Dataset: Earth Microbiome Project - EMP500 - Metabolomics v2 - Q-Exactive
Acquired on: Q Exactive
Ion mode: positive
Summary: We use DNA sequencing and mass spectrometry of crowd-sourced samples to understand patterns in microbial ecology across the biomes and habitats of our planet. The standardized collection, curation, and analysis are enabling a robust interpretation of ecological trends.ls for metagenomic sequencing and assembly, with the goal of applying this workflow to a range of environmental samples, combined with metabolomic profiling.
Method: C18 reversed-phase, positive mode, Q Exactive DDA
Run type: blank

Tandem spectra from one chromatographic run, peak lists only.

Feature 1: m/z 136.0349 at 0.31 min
[56.9653, 3] [75.9354, 8] [76.9330, 10] [84.9598, 7] [91.0540, 10]
[93.0701, 3] [93.9459, 6] [94.8997, 4] [94.9436, 4] [97.0077, 8]
[99.0033, 19] [104.0087, 3] [111.0233, 5] [113.0188, 43] [116.9620, 4]
[117.9590, 10] [122.0191, 100] [136.0347, 33]

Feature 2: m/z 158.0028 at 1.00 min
[55.9349, 13] [72.9372, 4] [78.9972, 13] [88.9681, 5] [90.9476, 7]
[90.9764, 8] [97.0076, 38] [106.9919, 55] [115.0467, 11] [116.9615, 6]
[125.0024, 100] [128.9506, 19] [135.9448, 16] [146.9615, 13]

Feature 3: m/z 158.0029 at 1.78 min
[55.9348, 13] [78.9972, 12] [90.9475, 5] [90.9766, 4] [97.0076, 37]
[100.0750, 4] [106.9920, 43] [124.8978, 4] [125.0025, 100] [125.9615, 5]
[128.9509, 19] [135.9454, 9] [146.9607, 13] [153.9557, 4]

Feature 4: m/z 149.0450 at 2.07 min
[65.0391, 5] [67.9352, 4] [105.0335, 100] [106.0371, 3] [107.0855, 5]
[120.9870, 3] [121.0281, 11] [122.0193, 8] [130.0290, 4]

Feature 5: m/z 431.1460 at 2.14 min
[90.9766, 12] [121.0508, 6] [135.0436, 6] [158.9639, 6] [172.8457, 3]
[213.0330, 4] [226.9515, 6] [243.0880, 5] [309.1078, 7] [389.3669, 4]
[431.1459, 100]

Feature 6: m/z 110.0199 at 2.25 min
[72.9373, 4] [77.9989, 15] [86.0064, 3] [87.0040, 100] [88.0041, 6]
[90.9476, 3] [96.0092, 9] [97.0094, 3]

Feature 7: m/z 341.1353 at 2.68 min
[63.9954, 4] [73.0470, 8] [91.0574, 17] [135.0665, 19] [257.1031, 52]
[301.0598, 12] [341.1352, 100]

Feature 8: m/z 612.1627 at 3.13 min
[73.0470, 10] [91.0573, 20] [119.1434, 5] [223.0638, 42] [225.0428, 36]
[281.0510, 15] [285.0100, 22] [297.0827, 15] [299.0610, 100] [300.0609, 9]
[355.0693, 56]

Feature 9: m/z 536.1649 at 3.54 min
[73.0470, 11] [91.0573, 20] [149.0448, 16] [167.0554, 36] [221.0839, 3]
[223.0642, 5] [225.0422, 5] [239.0949, 9] [281.0509, 13] [283.0299, 6]
[299.0614, 100] [300.0620, 10] [344.9760, 11] [359.0281, 9] [415.0368, 10]
[503.1065, 2]

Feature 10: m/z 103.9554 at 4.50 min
[60.0814, 3] [62.9294, 100] [90.0246, 3] [94.0568, 3]

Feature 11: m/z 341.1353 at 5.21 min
[88.9415, 6] [135.0662, 27] [210.1420, 6] [257.1032, 69] [341.1357, 100]

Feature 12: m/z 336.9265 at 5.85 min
[64.9778, 100] [90.9766, 3] [107.0603, 4] [200.9518, 15] [213.1134, 3]
[230.1385, 2] [254.1399, 3]

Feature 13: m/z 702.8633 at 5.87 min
[90.9766, 60] [158.9639, 62] [226.9513, 100] [362.9263, 13] [399.3423, 3]
[578.6665, 3] [586.8130, 4]

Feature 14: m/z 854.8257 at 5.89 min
[59.9009, 7] [64.9778, 33] [90.9767, 12] [174.9528, 100] [200.9522, 58]
[212.2500, 7] [242.9402, 20] [310.9271, 46] [370.1244, 8] [378.9143, 18]
[426.9391, 8] [446.9073, 8] [502.6058, 8]

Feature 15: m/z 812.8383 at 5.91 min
[50.9164, 5] [64.9777, 46] [67.0830, 4] [90.9765, 9] [91.1118, 4]
[158.9644, 9] [200.9520, 100] [214.9589, 5] [226.9512, 10] [336.9271, 25]
[404.9180, 5] [716.0489, 5] [757.0932, 6]

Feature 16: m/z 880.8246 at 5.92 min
[64.9776, 39] [67.0449, 5] [74.0719, 6] [90.9765, 7] [106.0627, 7]
[200.9521, 100] [226.9511, 7] [307.2356, 6] [331.2647, 7] [336.9279, 30]
[361.6605, 6] [404.9108, 9] [446.0318, 6]

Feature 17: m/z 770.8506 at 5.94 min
[69.8944, 5] [74.0071, 5] [90.9765, 47] [108.0709, 5] [158.9639, 50]
[226.9514, 100] [276.8627, 5] [362.9270, 11]

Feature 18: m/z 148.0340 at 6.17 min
[64.9275, 8] [78.9972, 2] [97.0076, 5] [105.0333, 4] [105.0697, 10]
[120.9648, 3] [122.0189, 4] [123.9642, 21] [124.0148, 100] [124.9678, 2]
[125.0186, 5] [142.0254, 12]

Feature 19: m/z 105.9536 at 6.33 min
[56.9651, 6] [60.9869, 7] [62.9294, 3] [64.9276, 77] [64.9551, 2]
[65.9407, 43] [68.9655, 2] [78.9972, 15] [79.0545, 4] [83.9512, 3]
[91.0396, 2] [95.0492, 6] [97.0076, 100] [99.0034, 10] [100.9989, 3]
[103.0541, 3]

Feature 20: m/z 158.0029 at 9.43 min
[50.9496, 4] [55.9349, 18] [78.9974, 10] [90.9265, 4] [90.9476, 6]
[97.0076, 38] [106.9920, 38] [115.9644, 5] [125.0025, 100] [127.8511, 4]
[128.9506, 19] [135.9455, 10] [146.9614, 13]

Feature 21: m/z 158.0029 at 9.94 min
[55.9348, 15] [56.9651, 5] [78.9972, 12] [83.1092, 6] [90.9766, 17]
[97.0076, 46] [100.0757, 8] [106.9919, 46] [115.9639, 18] [117.9593, 15]
[125.0025, 100] [128.9507, 15] [134.9721, 6] [135.9454, 8] [146.9610, 10]

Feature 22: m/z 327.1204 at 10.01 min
[61.0231, 3] [135.0663, 32] [257.1032, 100] [258.1063, 8] [269.2037, 5]
[306.2484, 5] [327.1204, 98]

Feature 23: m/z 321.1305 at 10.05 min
[61.9923, 6] [194.1519, 8] [295.8129, 8] [321.1317, 100]

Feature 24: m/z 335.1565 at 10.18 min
[64.9782, 4] [69.0702, 12] [69.9883, 4] [83.0855, 7] [104.9679, 8]
[121.1013, 5] [122.9162, 6] [122.9784, 12] [177.1639, 6] [317.1468, 13]
[335.1562, 100]

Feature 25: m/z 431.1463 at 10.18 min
[90.9767, 12] [135.0441, 11] [158.9644, 9] [226.9514, 8] [325.9139, 5]
[431.1462, 100]

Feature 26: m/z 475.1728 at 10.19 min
[59.9193, 1] [135.0438, 2] [269.1033, 42] [391.1401, 57] [392.1432, 4]
[475.1725, 100]

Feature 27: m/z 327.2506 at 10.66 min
[95.0159, 12] [146.1324, 5] [147.9085, 6] [151.9404, 5] [173.8038, 7]
[192.9236, 5] [215.8735, 5] [309.1198, 6] [327.2502, 100]

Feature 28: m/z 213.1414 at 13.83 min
[73.0905, 5] [82.1009, 6] [129.0477, 30] [131.0268, 9] [145.0425, 47]
[158.9854, 6] [179.1006, 9] [195.1308, 23] [197.1117, 10] [213.1419, 100]

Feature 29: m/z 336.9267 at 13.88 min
[64.9778, 100] [90.9767, 3] [200.9522, 12]

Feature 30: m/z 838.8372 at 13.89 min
[90.9765, 36] [158.9640, 51] [226.9514, 100] [294.9376, 4] [362.9266, 19]
[430.9149, 11] [447.4317, 3] [600.1375, 4] [607.5910, 4]

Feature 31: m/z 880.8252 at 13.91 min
[64.9777, 37] [90.8886, 4] [90.9764, 13] [200.9520, 100] [226.9511, 11]
[251.0171, 5] [336.9265, 23] [560.0024, 6] [708.0533, 6]

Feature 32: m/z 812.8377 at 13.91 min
[64.9777, 56] [90.9766, 18] [124.0819, 5] [128.9803, 4] [158.9631, 5]
[200.9519, 100] [226.9524, 7] [336.9262, 27] [404.9140, 9] [405.2075, 5]
[409.1562, 4] [641.1371, 6]

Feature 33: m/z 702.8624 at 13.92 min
[90.9766, 52] [158.9639, 55] [168.1687, 2] [185.0387, 2] [226.9514, 100]
[294.9375, 3] [356.3091, 2] [362.9267, 9] [430.9137, 3] [613.9088, 2]
